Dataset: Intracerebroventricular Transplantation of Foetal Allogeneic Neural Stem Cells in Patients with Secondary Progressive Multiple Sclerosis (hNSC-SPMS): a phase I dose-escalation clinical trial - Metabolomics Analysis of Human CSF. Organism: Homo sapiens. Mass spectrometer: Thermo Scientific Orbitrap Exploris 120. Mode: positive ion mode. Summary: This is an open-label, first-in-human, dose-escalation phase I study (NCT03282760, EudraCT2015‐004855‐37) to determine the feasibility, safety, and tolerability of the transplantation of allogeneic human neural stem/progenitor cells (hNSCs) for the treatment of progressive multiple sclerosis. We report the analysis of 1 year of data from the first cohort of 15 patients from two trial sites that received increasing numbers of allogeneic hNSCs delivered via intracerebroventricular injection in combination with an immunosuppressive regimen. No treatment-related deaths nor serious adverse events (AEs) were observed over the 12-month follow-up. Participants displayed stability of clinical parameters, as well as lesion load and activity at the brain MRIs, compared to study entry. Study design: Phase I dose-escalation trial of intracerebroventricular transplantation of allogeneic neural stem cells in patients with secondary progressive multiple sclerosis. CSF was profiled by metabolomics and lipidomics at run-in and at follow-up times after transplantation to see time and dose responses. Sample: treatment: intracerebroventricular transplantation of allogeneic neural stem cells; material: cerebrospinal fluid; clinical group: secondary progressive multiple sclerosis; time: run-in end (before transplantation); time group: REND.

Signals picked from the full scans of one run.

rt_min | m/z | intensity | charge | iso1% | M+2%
0.60 | 99.5314 | 6.6e5 | - | - | -
0.60 | 103.5517 | 6.0e5 | - | - | -
0.60 | 71.5307 | 4.3e5 | - | - | -
0.60 | 103.0546 | 3.9e5 | - | - | -
0.60 | 97.0546 | 3.0e5 | - | - | -
0.60 | 88.0233 | 2.5e5 | - | - | -
0.60 | 156.0141 | 2.1e5 | - | - | -
0.60 | 75.0323 | 2.1e5 | - | - | -
0.60 | 103.5482 | 2.0e5 | - | - | -
0.60 | 286.9585 | 1.7e5 | - | - | -
0.60 | 172.0454 | 1.6e5 | - | - | -
0.60 | 286.0259 | 1.6e5 | - | - | -
0.60 | 92.5405 | 1.6e5 | - | - | -
0.60 | 282.0309 | 1.5e5 | - | - | -
0.60 | 92.5414 | 1.5e5 | - | - | -
0.60 | 84.0336 | 1.5e5 | - | - | -
0.60 | 164.0669 | 1.3e5 | - | - | -
0.60 | 195.0616 | 1.3e5 | - | - | -
0.60 | 103.0507 | 1.3e5 | - | - | -
0.60 | 281.0615 | 1.2e5 | - | - | -
0.60 | 127.0029 | 1.2e5 | - | - | -
0.60 | 354.0818 | 1.1e5 | - | - | -
0.60 | 122.5371 | 1.1e5 | - | - | -
0.60 | 296.9655 | 1.1e5 | - | - | -
0.60 | 260.0104 | 1.1e5 | - | - | -
0.60 | 140.0558 | 1.0e5 | - | - | -
0.60 | 239.0164 | 1.0e5 | - | - | -
0.60 | 161.0294 | 1.0e5 | - | - | -
0.60 | 244.0522 | 1.0e5 | - | - | -
0.60 | 170.0298 | 9.8e4 | - | - | -
0.60 | 130.5221 | 9.1e4 | - | - | -
0.60 | 177.0508 | 8.9e4 | - | - | -
0.60 | 272.5722 | 8.7e4 | - | - | -
0.60 | 69.0316 | 8.6e4 | - | - | -
0.60 | 86.0437 | 7.4e4 | - | - | -
0.60 | 202.9705 | 6.7e4 | - | - | -
0.60 | 281.0513 | 6.7e4 | - | - | -
0.60 | 68.9823 | 6.5e4 | - | - | -
0.60 | 149.5974 | 6.0e4 | - | - | -
0.61 | 146.0299 | 8.5e5 | 1 | 13 | 15
0.61 | 89.5451 | 8.4e5 | - | - | -
0.61 | 168.0506 | 5.0e5 | 1 | 14 | 22
0.61 | 103.0534 | 4.6e5 | - | - | -
0.61 | 280.0630 | 4.0e5 | 2 | 32 | -
0.61 | 233.6179 | 3.1e5 | - | - | -
0.61 | 97.5517 | 3.1e5 | - | - | -
0.61 | 84.0345 | 2.4e5 | - | - | -
0.61 | 243.0536 | 2.3e5 | 2 | 26 | -
0.61 | 80.0343 | 2.1e5 | - | - | -
0.61 | 134.0450 | 1.7e5 | - | - | -
0.61 | 129.0146 | 1.7e5 | - | - | -
0.61 | 400.9391 | 1.2e5 | - | - | -
0.61 | 273.9495 | 1.1e5 | - | - | -
0.61 | 231.0350 | 1.1e5 | - | - | -
0.61 | 72.5295 | 1.1e5 | - | - | -
0.61 | 286.0190 | 1.1e5 | - | - | -
0.61 | 172.0385 | 1.0e5 | - | - | -
0.61 | 471.2077 | 9.5e4 | - | - | -
0.61 | 249.9258 | 9.4e4 | - | - | -
0.61 | 232.1727 | 9.3e4 | - | - | -
0.61 | 111.0393 | 8.2e4 | - | - | -
0.61 | 87.0919 | 7.6e4 | - | - | -
0.61 | 88.5210 | 7.3e4 | - | - | -
0.61 | 259.9747 | 4.7e4 | - | - | -
0.61 | 101.0963 | 2.1e5 | - | - | -
0.61 | 244.9977 | 2.0e5 | - | - | -
0.61 | 80.5321 | 1.7e5 | - | - | -
0.61 | 140.0277 | 1.5e5 | - | - | -
0.61 | 109.5607 | 1.3e5 | - | - | -
0.61 | 245.9948 | 1.2e5 | - | - | -
0.61 | 90.0552 | 1.2e5 | - | - | -
0.61 | 87.5343 | 1.1e5 | - | - | -
0.61 | 285.0224 | 1.1e5 | - | - | -
0.61 | 86.9929 | 8.5e4 | - | - | -
0.61 | 113.0398 | 7.6e4 | - | - | -
0.61 | 385.8755 | 6.8e4 | - | - | -
0.61 | 206.0442 | 6.3e4 | - | - | -
0.61 | 114.5585 | 6.3e4 | - | - | -
0.62 | 130.0863 | 4.2e5 | - | - | -
0.62 | 124.0422 | 4.2e5 | - | - | -
0.62 | 121.0649 | 4.0e5 | - | - | -
0.62 | 102.0552 | 1.7e5 | - | - | -
0.62 | 116.0708 | 1.5e5 | - | - | -
0.62 | 424.9561 | 9.2e4 | - | - | -
0.62 | 246.9445 | 8.9e4 | - | - | -
0.62 | 399.2593 | 5.3e4 | - | - | -
0.62 | 85.0285 | 4.9e4 | - | - | -
0.62 | 74.0964 | 8.6e5 | - | - | -
0.62 | 133.0972 | 2.9e5 | - | - | -
0.62 | 309.9746 | 2.0e5 | - | - | -
0.62 | 337.9696 | 1.0e5 | - | - | -
0.62 | 311.9717 | 9.0e4 | - | - | -
0.62 | 268.9605 | 7.7e5 | - | - | -
0.62 | 140.0683 | 6.2e5 | - | - | -
0.62 | 291.9765 | 4.4e5 | - | - | -
0.62 | 250.9499 | 3.1e5 | 1 | 25 | -
0.62 | 404.9229 | 2.9e5 | - | - | -
0.62 | 270.9580 | 2.0e5 | - | - | -
0.62 | 237.0697 | 1.7e5 | - | - | -
0.62 | 215.0878 | 1.7e5 | - | - | -
0.62 | 284.9380 | 1.1e5 | - | - | -
0.63 | 454.9123 | 8.1e5 | 1 | 28 | 27
0.63 | 522.8998 | 7.6e5 | 1 | 32 | 24
0.63 | 590.8874 | 7.2e5 | 1 | 30 | 19
0.63 | 177.9961 | 2.3e5 | - | - | -
0.63 | 334.9151 | 2.1e5 | - | - | -
0.63 | 727.8638 | 2.0e5 | - | - | -
0.63 | 402.9026 | 1.8e5 | - | - | -
0.63 | 426.9173 | 1.5e5 | - | - | -
0.63 | 931.8258 | 1.5e5 | - | - | -
0.63 | 156.0421 | 1.5e5 | - | - | -
0.63 | 728.8610 | 1.5e5 | - | - | -
0.63 | 304.8944 | 1.3e5 | - | - | -
0.63 | 266.9275 | 1.3e5 | - | - | -
0.63 | 688.8575 | 1.3e5 | - | - | -
0.63 | 494.9049 | 1.1e5 | - | - | -
0.63 | 305.0572 | 1.1e5 | - | - | -
0.63 | 782.8501 | 4.2e5 | 2 | 62 | -
0.63 | 714.8627 | 3.6e5 | 2 | 48 | -
0.63 | 918.8255 | 3.5e5 | 1 | 31 | -
0.63 | 850.8373 | 3.3e5 | 2 | 71 | -
0.63 | 885.3327 | 2.0e5 | 2 | 171 | -
0.63 | 858.8260 | 1.8e5 | - | - | -
0.63 | 470.8899 | 1.8e5 | - | - | -
0.63 | 919.3265 | 1.7e5 | 2 | 64 | -
0.63 | 606.8648 | 1.7e5 | - | - | -
0.63 | 722.8514 | 1.6e5 | - | - | -
0.63 | 681.3704 | 1.6e5 | - | - | -
0.63 | 824.8319 | 1.5e5 | - | - | -
0.63 | 146.1652 | 1.4e5 | - | - | -
0.63 | 646.8752 | 1.4e5 | - | - | -
0.63 | 538.8774 | 1.4e5 | - | - | -
0.63 | 874.3354 | 1.3e5 | - | - | -
0.63 | 674.8519 | 1.2e5 | - | - | -
0.63 | 892.8193 | 1.0e5 | - | - | -
0.63 | 509.0196 | 1.0e5 | - | - | -
0.63 | 810.8258 | 8.8e4 | - | - | -
0.64 | 220.9345 | 8.3e5 | - | - | -
0.64 | 952.8193 | 6.3e5 | 1 | 36 | 22
0.64 | 356.9099 | 5.2e5 | - | - | -
0.64 | 298.1874 | 2.2e5 | - | - | -
0.64 | 589.8856 | 2.1e5 | - | - | -
0.64 | 926.8133 | 1.7e5 | - | - | -
0.64 | 742.8388 | 1.4e5 | - | - | -
0.64 | 649.1244 | 1.1e5 | - | - | -
0.64 | 161.1284 | 1.0e5 | - | - | -
0.64 | 373.0443 | 9.1e4 | - | - | -
0.64 | 623.8790 | 7.9e5 | 1 | 20 | -
0.64 | 794.3489 | 6.7e5 | 2 | 102 | -
0.64 | 692.3677 | 6.5e5 | 2 | 65 | -
0.64 | 963.8162 | 6.2e5 | 1 | 30 | -
0.64 | 726.3617 | 6.1e5 | 2 | 125 | -
0.64 | 760.3554 | 6.1e5 | 2 | 77 | -
0.64 | 767.8416 | 5.3e5 | - | - | -
0.64 | 156.0768 | 5.2e5 | - | - | -
0.64 | 862.3363 | 5.0e5 | 2 | 93 | -
0.64 | 828.3427 | 4.8e5 | 2 | 77 | -
0.64 | 169.0947 | 4.2e5 | - | - | -
0.64 | 930.3241 | 3.5e5 | 2 | 131 | -
0.64 | 896.3304 | 3.3e5 | 2 | 98 | -
0.64 | 381.2976 | 3.1e5 | - | - | -
0.64 | 964.3176 | 3.0e5 | 2 | 62 | -
0.64 | 624.3801 | 2.3e5 | 2 | 68 | -
0.64 | 817.3453 | 2.0e5 | - | - | -
0.64 | 749.3578 | 1.9e5 | - | - | -
0.64 | 786.9073 | 1.9e5 | - | - | -
0.64 | 467.1020 | 1.7e5 | - | - | -
0.64 | 707.8418 | 1.6e5 | 3 | 89 | -
0.64 | 738.3610 | 1.6e5 | - | - | -
0.64 | 319.2244 | 1.5e5 | - | - | -
0.64 | 440.8699 | 1.4e5 | - | - | -
0.64 | 806.3485 | 1.2e5 | - | - | -
0.64 | 968.7945 | 1.0e5 | - | - | -
0.64 | 205.9604 | 9.5e4 | - | - | -
0.64 | 128.9044 | 6.3e4 | - | - | -
0.65 | 191.0767 | 8.0e5 | - | - | -
0.65 | 929.8226 | 7.4e5 | 1 | 62 | -
0.65 | 846.8255 | 7.2e5 | 1 | 21 | -
0.65 | 650.8504 | 7.2e5 | - | - | -
0.65 | 786.8252 | 7.0e5 | - | - | -
0.65 | 941.3218 | 6.8e5 | - | - | -
0.65 | 880.8191 | 6.8e5 | - | - | -
0.65 | 699.8546 | 5.9e5 | - | - | -
0.65 | 492.8844 | 5.6e5 | - | - | -
0.65 | 327.0516 | 5.5e5 | - | - | -
0.65 | 733.8482 | 5.5e5 | 1 | 28 | -
0.65 | 835.8296 | 5.2e5 | 1 | 21 | -
0.65 | 628.8591 | 5.1e5 | - | - | -
0.65 | 560.8717 | 4.6e5 | - | - | -
0.65 | 696.8462 | 4.4e5 | - | - | -
0.65 | 658.3742 | 4.3e5 | - | - | -
0.65 | 665.8608 | 4.0e5 | - | - | -
0.65 | 185.0420 | 3.7e5 | - | - | -
0.65 | 937.8101 | 3.4e5 | - | - | -
0.65 | 832.8214 | 3.2e5 | - | - | -
0.65 | 711.3523 | 3.1e5 | - | - | -
0.65 | 635.1473 | 2.8e5 | - | - | -
0.65 | 941.8220 | 2.7e5 | - | - | -
0.65 | 531.0141 | 2.7e5 | - | - | -
0.65 | 948.8071 | 2.7e5 | - | - | -
0.65 | 259.0641 | 2.5e5 | - | - | -
0.65 | 321.2400 | 2.3e5 | - | - | -
0.65 | 684.9262 | 2.1e5 | - | - | -
0.65 | 599.0018 | 1.9e5 | - | - | -
0.65 | 938.3123 | 1.8e5 | - | - | -
0.65 | 779.8400 | 1.8e5 | - | - | -
0.65 | 756.8448 | 1.6e5 | - | - | -
0.65 | 337.0750 | 1.6e5 | - | - | -
0.65 | 616.9388 | 1.5e5 | - | - | -
0.65 | 915.8143 | 1.4e5 | - | - | -
0.65 | 870.3240 | 1.4e5 | - | - | -
0.65 | 666.3621 | 1.3e5 | - | - | -
0.65 | 709.1674 | 1.2e5 | - | - | -
0.65 | 122.0578 | 1.1e5 | - | - | -
0.65 | 718.8376 | 8.7e5 | - | - | -
0.65 | 633.1505 | 8.2e5 | - | - | -
0.65 | 310.9129 | 7.7e5 | - | - | -
0.65 | 582.8630 | 7.1e5 | - | - | -
0.65 | 424.8971 | 6.8e5 | - | - | -
0.65 | 270.9777 | 6.7e5 | - | - | -
0.65 | 174.9380 | 4.9e5 | - | - | -
0.65 | 244.9236 | 4.2e5 | - | - | -
0.65 | 106.9508 | 3.4e5 | - | - | -
0.65 | 707.1693 | 3.2e5 | - | - | -
0.65 | 152.9471 | 2.7e5 | - | - | -
0.65 | 395.0391 | 2.6e5 | - | - | -
0.65 | 200.0407 | 1.9e5 | - | - | -
0.65 | 177.0610 | 1.8e5 | - | - | -
0.65 | 166.0475 | 1.6e5 | - | - | -
0.66 | 293.2087 | 4.5e5 | - | - | -
0.66 | 365.1935 | 3.9e5 | - | - | -
0.66 | 411.0938 | 3.4e5 | 1 | 36 | -
0.66 | 178.0586 | 2.4e5 | - | - | -
0.66 | 291.1931 | 1.9e5 | - | - | -
0.66 | 106.0265 | 1.4e5 | - | - | -
0.66 | 234.8937 | 7.9e5 | - | - | -
0.66 | 287.0704 | 2.2e5 | - | - | -
0.66 | 636.1480 | 1.3e5 | - | - | -
0.66 | 150.9323 | 5.0e5 | - | - | -
0.66 | 772.6302 | 4.9e5 | - | - | -
0.66 | 634.1508 | 4.2e5 | - | - | -
0.66 | 441.1886 | 2.9e5 | - | - | -
0.66 | 427.2205 | 1.7e5 | - | - | -
0.66 | 575.1056 | 1.4e5 | - | - | -
0.66 | 210.1212 | 1.3e5 | - | - | -
0.67 | 224.8648 | 6.8e5 | - | - | -
0.67 | 340.7821 | 6.0e5 | - | - | -
0.67 | 282.8235 | 4.9e5 | - | - | -
0.67 | 259.0277 | 1.8e5 | - | - | -
0.67 | 150.0138 | 1.5e5 | - | - | -
0.67 | 98.9190 | 7.5e5 | - | - | -
0.67 | 274.7918 | 5.1e5 | - | - | -
0.67 | 328.7562 | 4.1e5 | - | - | -
0.67 | 316.9863 | 4.0e5 | - | - | -
0.67 | 142.9005 | 4.0e5 | - | - | -
0.67 | 214.8360 | 3.8e5 | - | - | -
0.67 | 212.8390 | 3.6e5 | - | - | -
0.67 | 444.6736 | 3.4e5 | - | - | -
0.67 | 368.9101 | 3.1e5 | - | - | -
0.67 | 602.7424 | 2.7e5 | - | - | -
0.67 | 502.8748 | 2.2e5 | - | - | -
0.67 | 374.9449 | 2.0e5 | - | - | -
0.68 | 364.9161 | 8.7e5 | - | - | -
0.68 | 366.9132 | 8.5e5 | - | - | -
0.68 | 446.6706 | 8.5e5 | - | - | -
0.68 | 390.7091 | 8.3e5 | - | - | -
0.68 | 436.6877 | 8.0e5 | - | - | -
0.68 | 610.5639 | 7.6e5 | - | - | -
0.68 | 424.8719 | 7.6e5 | - | - | -
0.68 | 308.9546 | 7.5e5 | - | - | -
0.68 | 270.7976 | 7.2e5 | - | - | -
0.68 | 506.6263 | 7.2e5 | - | - | -
0.68 | 786.4367 | 7.2e5 | - | - | -
0.68 | 844.5915 | 6.9e5 | - | - | -
0.68 | 504.6295 | 6.8e5 | - | - | -
0.68 | 225.0345 | 6.7e5 | - | - | -
0.68 | 482.8305 | 6.7e5 | - | - | -
0.68 | 330.7533 | 6.3e5 | - | - | -
0.68 | 544.6170 | 6.0e5 | - | - | -
0.68 | 846.5888 | 5.9e5 | - | - | -
0.68 | 386.7148 | 5.9e5 | - | - | -
0.68 | 564.5851 | 5.8e5 | - | - | -
0.68 | 170.0924 | 5.8e5 | - | - | -
0.68 | 422.8748 | 5.6e5 | - | - | -
0.68 | 540.7891 | 5.4e5 | - | - | -
0.68 | 786.6331 | 5.3e5 | - | - | -
0.68 | 722.4872 | 5.0e5 | - | - | -
0.68 | 450.6648 | 4.9e5 | - | - | -
0.68 | 250.9959 | 4.8e5 | - | - | -
0.68 | 508.6235 | 4.7e5 | - | - | -
0.68 | 378.7291 | 4.6e5 | - | - | -
0.68 | 484.8276 | 4.5e5 | - | - | -
0.68 | 566.5820 | 4.5e5 | - | - | -
0.68 | 798.4167 | 4.4e5 | - | - | -
0.68 | 598.7479 | 4.4e5 | - | - | -
0.68 | 728.6746 | 4.2e5 | - | - | -
0.68 | 480.8332 | 4.1e5 | - | - | -
0.68 | 542.7865 | 4.0e5 | - | - | -
0.68 | 600.7451 | 4.0e5 | - | - | -
0.68 | 185.0322 | 3.9e5 | - | - | -
0.68 | 602.5758 | 3.8e5 | - | - | -
0.68 | 504.8715 | 3.5e5 | - | - | -
0.68 | 562.5880 | 3.5e5 | - | - | -
0.68 | 730.6717 | 3.5e5 | - | - | -
0.68 | 328.9986 | 3.4e5 | - | - | -
0.68 | 612.5609 | 3.3e5 | - | - | -
0.68 | 902.5505 | 3.3e5 | - | - | -
0.68 | 426.8687 | 2.9e5 | - | - | -
0.68 | 554.6022 | 2.8e5 | - | - | -
0.68 | 189.1346 | 2.8e5 | - | - | -
0.68 | 320.7705 | 2.5e5 | - | - | -
0.68 | 339.9023 | 2.4e5 | - | - | -
0.68 | 658.7061 | 2.4e5 | - | - | -
0.68 | 544.7837 | 2.1e5 | - | - | -
0.68 | 486.8246 | 1.7e5 | - | - | -
0.68 | 170.9698 | 1.7e5 | - | - | -
0.68 | 174.1237 | 1.2e5 | - | - | -
0.68 | 310.9517 | 8.4e4 | - | - | -
0.68 | 610.7601 | 8.5e5 | - | - | -
0.68 | 380.9226 | 8.4e5 | - | - | -
0.68 | 612.7573 | 7.3e5 | - | - | -
0.68 | 668.7188 | 7.3e5 | - | - | -
0.68 | 552.8017 | 7.3e5 | - | - | -
0.68 | 152.0318 | 6.9e5 | - | - | -
0.68 | 554.7985 | 5.6e5 | - | - | -
0.68 | 145.0492 | 5.5e5 | - | - | -
0.68 | 498.8369 | 5.2e5 | - | - | -
0.68 | 672.7130 | 5.1e5 | - | - | -
0.68 | 614.7544 | 3.9e5 | - | - | -
0.68 | 788.6304 | 3.6e5 | - | - | -
0.68 | 436.8841 | 3.2e5 | - | - | -
0.68 | 608.7633 | 3.1e5 | - | - | -
0.68 | 674.7095 | 2.8e5 | - | - | -
0.68 | 556.7958 | 2.5e5 | - | - | -
0.68 | 337.9053 | 2.2e5 | - | - | -
0.68 | 159.0764 | 1.8e5 | - | - | -
0.68 | 397.8608 | 1.4e5 | - | - | -
0.68 | 261.0944 | 9.3e4 | - | - | -
0.69 | 261.0112 | 6.8e5 | - | - | -
0.69 | 263.0737 | 6.1e5 | - | - | -
0.69 | 127.0391 | 4.6e5 | - | - | -
0.69 | 119.0856 | 3.8e5 | - | - | -
0.69 | 211.0188 | 3.7e5 | - | - | -
0.69 | 499.0334 | 3.6e5 | - | - | -
0.69 | 102.0552 | 3.2e5 | - | - | -
0.69 | 103.0392 | 3.0e5 | - | - | -
0.69 | 501.0303 | 2.6e5 | - | - | -
0.69 | 87.0805 | 2.6e5 | - | - | -
0.69 | 263.0082 | 2.5e5 | - | - | -
0.69 | 614.9507 | 1.8e5 | - | - | -
0.69 | 117.0548 | 1.4e5 | - | - | -
0.69 | 163.0601 | 1.1e5 | - | - | -
0.69 | 133.0608 | 9.6e4 | - | - | -
0.69 | 231.1451 | 7.6e5 | - | - | -
0.69 | 332.0952 | 6.1e5 | - | - | -
0.69 | 129.0660 | 4.5e5 | - | - | -
0.69 | 354.0771 | 3.9e5 | - | - | -
0.69 | 276.1190 | 3.3e5 | - | - | -
0.69 | 184.0945 | 3.3e5 | - | - | -
0.69 | 233.0631 | 2.7e5 | - | - | -
0.69 | 133.0738 | 2.5e5 | - | - | -
0.69 | 335.0949 | 2.0e5 | - | - | -
0.69 | 87.0441 | 1.8e5 | - | - | -
0.69 | 299.0618 | 1.3e5 | - | - | -
0.69 | 85.0285 | 8.3e4 | - | - | -
0.70 | 249.1557 | 8.4e5 | - | - | -
0.70 | 310.1132 | 3.8e5 | - | - | -
0.70 | 245.1357 | 2.5e5 | - | - | -
0.70 | 170.0326 | 2.1e5 | - | - | -
0.70 | 292.1027 | 1.6e5 | - | - | -
0.70 | 220.0685 | 1.5e5 | - | - | -
0.70 | 138.0550 | 1.4e5 | - | - | -
0.70 | 277.0893 | 1.0e5 | - | - | -
0.70 | 244.0791 | 5.5e5 | - | - | -
0.70 | 187.0576 | 4.9e5 | - | - | -
0.70 | 269.0743 | 2.1e5 | - | - | -
0.70 | 579.1715 | 1.4e5 | - | - | -
0.70 | 235.0787 | 1.2e5 | - | - | -
0.70 | 129.0544 | 1.1e5 | - | - | -
0.70 | 186.0761 | 9.8e4 | - | - | -
0.70 | 406.1319 | 7.3e4 | - | - | -
0.71 | 245.0768 | 8.4e5 | - | - | -
0.71 | 177.0393 | 8.2e5 | - | - | -
0.71 | 282.1196 | 7.8e5 | - | - | -
0.71 | 158.1175 | 7.3e5 | - | - | -
0.71 | 252.9720 | 6.8e5 | - | - | -
0.71 | 171.1127 | 6.5e5 | - | - | -
0.71 | 314.0846 | 6.3e5 | - | - | -
0.71 | 186.1124 | 6.1e5 | - | - | -
0.71 | 349.0617 | 5.9e5 | - | - | -
0.71 | 274.0921 | 5.7e5 | - | - | -
0.71 | 137.0458 | 5.6e5 | - | - | -
0.71 | 276.1441 | 5.3e5 | - | - | -
0.71 | 157.0971 | 4.7e5 | - | - | -
0.71 | 247.1288 | 4.6e5 | - | - | -
0.71 | 230.9901 | 4.5e5 | - | - | -
0.71 | 212.1029 | 4.0e5 | - | - | -
0.71 | 176.1280 | 3.4e5 | - | - | -
0.71 | 148.0968 | 3.2e5 | - | - | -
0.71 | 246.1084 | 3.0e5 | - | - | -
